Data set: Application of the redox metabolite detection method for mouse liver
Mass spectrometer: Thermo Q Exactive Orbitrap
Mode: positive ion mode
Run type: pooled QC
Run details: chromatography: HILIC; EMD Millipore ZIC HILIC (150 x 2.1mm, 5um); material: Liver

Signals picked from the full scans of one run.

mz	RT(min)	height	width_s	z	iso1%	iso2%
175.083	10.31	2.1e5	20	-	-	-
371.036	10.38	3.7e5	15	1	10	-
349.054	10.42	7.9e5	15	1	11	-
128.953	10.42	6.2e5	13	-	-	-
137.046	10.42	2.8e5	15	-	-	-
277.139	10.42	1.5e5	13	-	-	-
393.018	10.42	1.4e5	15	-	-	-
74.096	10.45	4.5e6	13	-	-	-
139.018	10.45	1.7e5	24	-	-	-
142.026	10.56	2.1e5	15	-	-	-
164.008	10.56	1.4e5	15	-	-	-
324.059	10.60	1.3e5	28	-	-	-
374.129	10.64	1.3e5	15	-	-	-
283.019	10.67	3.0e5	22	1	8	-
164.930	10.67	1.9e5	70	-	-	-
379.084	10.67	1.4e5	15	-	-	-
142.948	10.71	3.7e5	66	-	-	-
139.018	10.78	1.6e5	15	-	-	-
243.026	10.82	1.6e5	22	-	-	-
219.005	10.85	3.5e5	13	1	8	-
313.029	10.85	3.4e5	13	1	7	-
237.016	10.85	2.2e5	13	-	-	-
181.008	10.85	1.8e5	24	-	-	-
233.149	10.85	1.7e5	13	-	-	-
273.037	10.85	1.6e5	13	-	-	-
252.992	10.89	3.0e5	20	1	9	-
447.067	10.89	1.8e5	13	-	-	-
75.100	10.96	2.3e5	70	-	-	-
405.009	11.00	5.5e5	15	1	12	-
589.044	11.00	2.9e5	15	1	15	-
422.036	11.00	2.7e5	15	1	12	-
584.088	11.00	2.5e5	15	1	22	-
611.026	11.00	1.8e5	15	1	16	-
130.159	11.07	3.8e5	13	-	-	-
139.018	11.07	1.6e5	9	-	-	-
364.065	11.15	1.4e6	15	1	10	2
386.047	11.15	4.6e5	13	1	13	-
408.029	11.15	1.4e5	15	-	-	-
152.057	11.15	1.3e5	15	-	-	-
104.107	11.22	4.6e6	11	-	-	-
74.096	11.22	4.4e6	42	-	-	-
135.102	11.22	5.2e5	20	-	-	-
130.159	11.22	4.3e5	24	-	-	-
744.082	11.22	3.6e5	13	1	25	-
283.019	11.26	6.2e5	15	1	8	-
305.000	11.29	2.7e5	15	-	-	-
127.039	11.29	2.3e5	15	-	-	-
225.016	11.29	2.3e5	15	-	-	-
243.026	11.29	1.7e5	15	-	-	-
261.037	11.29	1.6e5	15	-	-	-
104.107	11.33	5.1e6	15	1	5	-
427.095	11.33	1.4e5	13	-	-	-
560.078	11.33	1.3e5	31	-	-	-
74.096	11.44	4.1e6	18	-	-	-
139.018	11.44	1.6e5	15	-	-	-
146.165	11.48	3.6e5	57	-	-	-
135.102	11.55	4.8e5	37	-	-	-
128.953	11.62	5.8e5	31	-	-	-
265.111	11.66	1.3e5	39	-	-	-
75.100	11.69	2.1e5	66	-	-	-
139.018	11.73	1.8e5	22	-	-	-
74.096	11.77	3.7e6	9	-	-	-
613.158	11.80	3.9e6	15	1	24	10
635.141	11.80	1.2e6	15	1	25	9
307.083	11.80	7.2e5	13	2	20	-
130.159	11.80	3.8e5	7	-	-	-
657.123	11.80	2.5e5	15	1	23	15
234.077	11.80	2.4e5	42	-	-	-
651.106	11.84	1.6e5	15	-	-	-
74.096	11.88	3.2e6	9	-	-	-
164.921	11.91	1.3e5	24	-	-	-
74.096	12.02	3.6e6	37	-	-	-
130.159	12.02	4.0e5	22	-	-	-
203.150	12.02	2.4e5	22	1	12	-
139.018	12.10	1.4e5	9	-	-	-
464.941	12.13	3.0e5	22	-	-	-
284.991	12.13	1.4e5	22	-	-	-
320.001	12.17	2.6e5	24	1	14	-
243.965	12.20	8.7e5	22	1	9	5
318.967	12.24	1.4e5	33	-	-	-
139.018	12.28	1.7e5	11	-	-	-
283.957	12.28	1.6e5	35	-	-	-
298.187	12.53	2.8e5	22	-	-	-
128.953	12.61	8.7e5	24	-	-	-
135.102	12.72	4.8e5	48	-	-	-
130.159	12.72	3.7e5	35	-	-	-
123.040	12.72	2.0e5	456	-	-	-
139.018	12.72	1.8e5	44	-	-	-
146.165	12.75	4.6e5	46	-	-	-
133.097	12.75	2.8e5	9	-	-	-
189.160	12.79	6.6e5	20	1	9	-
146.165	12.90	5.0e5	9	-	-	-
115.087	12.90	2.1e5	22	-	-	-
74.096	12.93	4.2e6	31	-	-	-
116.071	12.93	6.1e5	22	1	7	3
130.159	12.93	4.5e5	39	-	-	-
191.139	12.93	1.3e5	20	-	-	-
146.165	13.26	4.1e5	22	-	-	-
139.018	13.30	1.6e5	20	-	-	-
136.950	13.30	1.4e5	436	-	-	-
74.096	13.34	4.0e6	9	-	-	-
74.096	13.41	3.5e6	9	-	-	-
161.128	13.41	2.7e5	22	-	-	-
74.096	13.48	3.8e6	9	-	-	-
146.165	13.52	4.3e5	15	-	-	-
128.954	13.55	9.0e5	89	-	-	-
75.100	13.66	2.2e5	86	-	-	-
135.102	13.70	4.7e5	72	-	-	-
118.086	13.70	2.4e5	15	-	-	-
364.121	13.70	1.4e5	9	-	-	-
74.096	13.92	4.0e6	28	-	-	-
130.086	13.92	4.6e5	9	-	-	-
130.159	13.92	3.6e5	14	-	-	-
146.165	14.02	4.5e5	48	-	-	-
74.096	14.04	4.4e6	13	-	-	-
147.113	14.12	1.8e6	20	1	7	-
130.086	14.12	1.0e6	12	1	7	-
191.077	14.14	1.8e5	20	-	-	-
128.954	14.19	7.5e5	8	-	-	-
74.096	14.22	5.2e6	11	1	5	-
246.181	14.24	1.3e6	24	1	12	-
139.018	14.24	1.5e5	12	-	-	-
74.096	14.32	4.5e6	11	-	-	-
97.991	14.47	1.8e5	581	-	-	-
74.096	14.52	3.9e6	11	-	-	-
146.165	14.55	4.2e5	17	-	-	-
137.071	14.55	2.9e5	39	1	10	-
139.018	14.60	1.8e5	18	-	-	-
175.119	14.72	5.4e5	26	1	7	-
139.018	14.75	1.5e5	11	-	-	-
185.127	14.80	4.0e5	24	-	-	-
74.096	14.87	5.1e6	14	-	-	-
135.102	14.87	4.9e5	29	-	-	-
139.018	14.87	1.6e5	17	-	-	-
130.159	14.92	3.5e5	17	-	-	-
139.018	15.15	1.4e5	6	-	-	-
146.165	15.28	4.9e5	41	-	-	-
74.096	15.30	3.7e6	8	-	-	-
135.102	15.35	4.6e5	20	-	-	-
139.018	15.38	1.6e5	17	-	-	-
139.018	15.53	1.5e5	11	-	-	-
135.102	15.55	4.6e5	20	-	-	-
130.159	15.60	3.3e5	12	-	-	-
74.096	15.68	4.7e6	44	-	-	-
143.040	15.70	1.8e5	112	-	-	-
139.018	15.75	1.5e5	14	-	-	-
74.096	15.93	5.1e6	21	1	5	-
146.165	15.93	5.0e5	53	-	-	-
135.102	16.00	4.9e5	35	-	-	-
74.097	16.05	4.2e6	15	-	-	-
139.018	16.13	1.4e5	18	-	-	-
113.107	16.31	2.4e5	74	1	8	-
135.102	16.43	4.8e5	8	-	-	-
74.096	16.46	4.8e6	17	1	5	-
139.018	16.46	1.5e5	15	-	-	-
135.102	16.51	4.1e5	6	-	-	-
128.954	16.58	7.3e5	15	-	-	-
143.040	16.58	2.5e5	62	-	-	-
139.018	16.63	1.5e5	8	-	-	-
135.102	16.66	4.7e5	14	-	-	-
74.096	16.71	4.2e6	18	-	-	-
139.018	16.76	1.6e5	6	-	-	-
128.953	16.78	7.1e5	18	-	-	-
135.102	16.93	4.5e5	12	-	-	-
74.096	16.96	4.7e6	17	-	-	-
113.107	16.96	2.8e5	51	-	-	-
135.102	17.06	4.6e5	15	-	-	-
123.040	17.14	1.4e5	175	1	10	-
74.096	17.16	4.5e6	12	-	-	-
74.096	17.36	4.4e6	12	1	5	-
130.159	17.39	3.4e5	119	-	-	-
113.107	17.39	2.9e5	8	-	-	-
139.018	17.46	1.3e5	18	-	-	-
135.102	17.51	4.6e5	26	-	-	-
74.096	17.61	4.0e6	17	-	-	-
135.102	17.76	4.7e5	20	-	-	-
197.017	17.79	1.4e5	190	-	-	-
139.018	17.81	1.3e5	11	-	-	-
113.107	17.84	3.3e5	65	-	-	-
75.100	17.84	2.2e5	42	-	-	-
74.096	17.97	3.8e6	8	-	-	-
74.096	18.09	3.6e6	11	-	-	-
135.102	18.17	4.4e5	14	-	-	-
198.001	18.19	1.6e5	213	-	-	-
135.102	18.32	4.4e5	17	-	-	-
374.903	18.47	1.4e5	228	-	-	-
74.096	18.49	4.1e6	23	-	-	-
146.165	18.52	5.6e5	134	-	-	-
74.096	18.62	4.0e6	14	-	-	-
135.102	18.85	4.3e5	14	-	-	-
74.096	18.87	3.6e6	8	-	-	-
113.107	18.97	3.2e5	42	-	-	-
74.096	19.10	3.5e6	23	-	-	-
135.102	19.12	4.9e5	32	-	-	-
296.926	19.12	1.9e5	201	-	-	-
74.096	19.15	2.9e6	6	-	-	-
202.922	19.25	2.6e5	121	-	-	-
218.949	19.35	1.4e5	109	-	-	-
74.096	19.37	3.3e6	21	-	-	-
140.971	19.47	2.0e5	69	-	-	-
